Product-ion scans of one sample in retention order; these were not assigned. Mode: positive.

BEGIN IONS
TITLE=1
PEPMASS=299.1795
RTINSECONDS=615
299.1809 100
297.1460 15
253.1786 12
297.2499 9
126.9661 7
177.0871 7
191.1197 7
267.8987 7
156.1446 6
168.8947 5
221.0619 5
296.1406 5
274.2009 5
279.1507 5
147.0768 4
END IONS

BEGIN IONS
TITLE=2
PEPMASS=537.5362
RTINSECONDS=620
282.2771 100
537.5304 59
281.2986 25
299.3055 17
283.2814 14
489.8109 8
189.0216 6
535.3149 6
135.0067 6
186.1345 6
159.0434 5
154.9686 5
300.3076 5
417.2263 5
296.8059 5
371.1668 5
197.9740 4
203.0656 4
382.8932 4
519.2137 4
534.4741 4
156.9500 4
END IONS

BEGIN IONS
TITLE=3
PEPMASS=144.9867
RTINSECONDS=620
121.9649 100
123.9618 10
114.9526 6
131.9650 5
103.9585 4
122.9700 4
133.9607 4
80.9399 3
116.9738 3
131.9379 3
END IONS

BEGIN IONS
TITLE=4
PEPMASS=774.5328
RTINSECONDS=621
774.5341 100
772.5177 27
734.8258 18
232.9935 18
369.3109 15
640.9107 15
743.2618 15
363.0240 14
541.0146 14
263.0833 14
769.3113 14
385.2343 13
217.0984 13
490.8238 13
695.4633 13
738.1875 13
421.9357 12
434.8537 12
673.9536 12
707.5677 12
772.1944 12
339.0758 11
END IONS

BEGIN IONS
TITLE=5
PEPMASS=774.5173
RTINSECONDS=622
774.5212 100
772.2090 27
772.6112 21
771.2931 17
186.1340 17
465.0444 17
698.4747 17
251.0349 16
468.3039 16
667.8087 15
483.3190 15
474.9715 14
528.0245 14
691.4382 14
763.9127 14
264.1876 14
771.7819 14
123.1110 14
612.4028 14
368.1730 13
480.1950 13
431.0798 12
END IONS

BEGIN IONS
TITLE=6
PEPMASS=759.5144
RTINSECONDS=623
759.5167 100
757.2739 24
756.5318 23
695.6289 22
101.0730 20
380.2390 19
743.2398 18
583.9183 17
206.1483 16
241.1480 16
475.3265 16
623.4513 16
702.1368 15
381.0067 15
359.2341 14
402.2592 14
592.9631 14
438.2917 13
705.0650 13
590.2750 13
725.8228 13
742.9944 13
END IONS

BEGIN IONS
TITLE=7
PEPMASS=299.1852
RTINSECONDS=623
299.1845 100
297.2349 11
242.1146 10
184.8868 9
89.0505 8
90.9792 8
133.9860 8
255.0659 7
255.1300 7
253.1784 7
254.1834 6
END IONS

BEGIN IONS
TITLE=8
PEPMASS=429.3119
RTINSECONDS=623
90.9751 100
427.3083 86
301.1440 69
293.9984 67
259.1320 62
406.9583 62
190.9033 60
257.1162 60
132.9866 57
317.1496 57
261.1263 52
133.9762 50
197.9739 50
323.1185 50
238.0142 48
340.8561 48
362.9520 48
427.2646 48
179.0906 43
180.9027 43
259.0997 43
357.2463 43
END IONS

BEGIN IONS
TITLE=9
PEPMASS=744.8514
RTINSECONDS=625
744.8415 100
743.2491 26
741.5231 21
742.9970 21
737.5433 19
380.2405 16
526.3493 16
743.1744 16
430.2859 15
740.8385 14
583.8928 14
390.2549 13
725.4998 13
233.1788 12
331.2049 12
702.9882 12
331.2386 12
619.4052 11
741.0203 11
741.1787 11
236.1631 10
399.1553 10
END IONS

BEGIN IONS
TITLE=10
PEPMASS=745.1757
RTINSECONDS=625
745.1782 100
233.1654 20
99.0805 18
742.5235 14
743.5068 13
215.1462 13
555.8610 13
178.0897 11
343.8867 11
547.1391 11
742.1786 11
197.1135 11
679.1534 11
741.8578 11
117.0896 10
300.0236 10
186.1266 9
553.3591 9
670.5690 9
576.8816 9
713.4594 9
725.4927 9
END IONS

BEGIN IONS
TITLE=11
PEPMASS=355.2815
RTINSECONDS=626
355.2820 100
353.3545 15
333.8965 5
179.0338 5
295.6887 5
123.0523 4
128.8384 3
289.0951 3
82.9512 3
209.9001 3
251.1287 3
279.0244 3
316.9988 3
353.1530 3
353.1873 3
336.2078 3
END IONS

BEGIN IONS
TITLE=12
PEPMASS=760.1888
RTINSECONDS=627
760.1848 100
758.1813 32
217.1164 26
714.4775 21
757.2302 21
758.6750 18
757.7609 18
305.8753 17
471.8525 17
709.9850 17
739.9423 16
473.3027 15
671.7715 15
699.4708 15
175.1343 14
740.5283 14
756.2189 14
758.0106 14
173.0838 13
254.9877 13
576.8756 13
554.8857 12
END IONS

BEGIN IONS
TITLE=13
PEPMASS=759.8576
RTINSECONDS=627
759.8585 100
757.5187 10
247.8272 9
265.1447 9
215.1527 7
710.4771 6
752.5177 6
755.8179 6
196.1398 6
709.4464 6
757.0240 6
208.1404 6
445.2856 6
756.9249 6
747.5017 5
345.8922 5
447.9433 5
563.3787 5
353.0531 5
374.1238 5
702.8210 5
755.8578 5
END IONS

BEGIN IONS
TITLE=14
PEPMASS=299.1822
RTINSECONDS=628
299.1794 100
297.2369 13
89.0626 12
283.1799 11
297.2141 8
253.1884 6
297.1697 6
297.0750 5
191.9985 5
255.9953 5
200.0421 4
223.1280 4
257.0717 4
END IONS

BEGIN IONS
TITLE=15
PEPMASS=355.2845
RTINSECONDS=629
355.2835 100
353.3532 24
353.2583 13
296.9816 8
181.0470 6
240.1618 5
230.9981 5
80.9400 4
158.1147 4
287.0810 4
270.9759 3
310.3275 3
END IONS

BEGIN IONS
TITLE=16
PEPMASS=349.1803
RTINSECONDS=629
284.9868 100
347.1714 96
331.1780 65
291.1261 58
137.0573 56
184.0876 46
223.0948 40
135.0016 37
307.3101 37
180.0647 31
END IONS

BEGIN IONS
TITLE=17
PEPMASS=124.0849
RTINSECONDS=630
124.0869 100
83.0666 4
END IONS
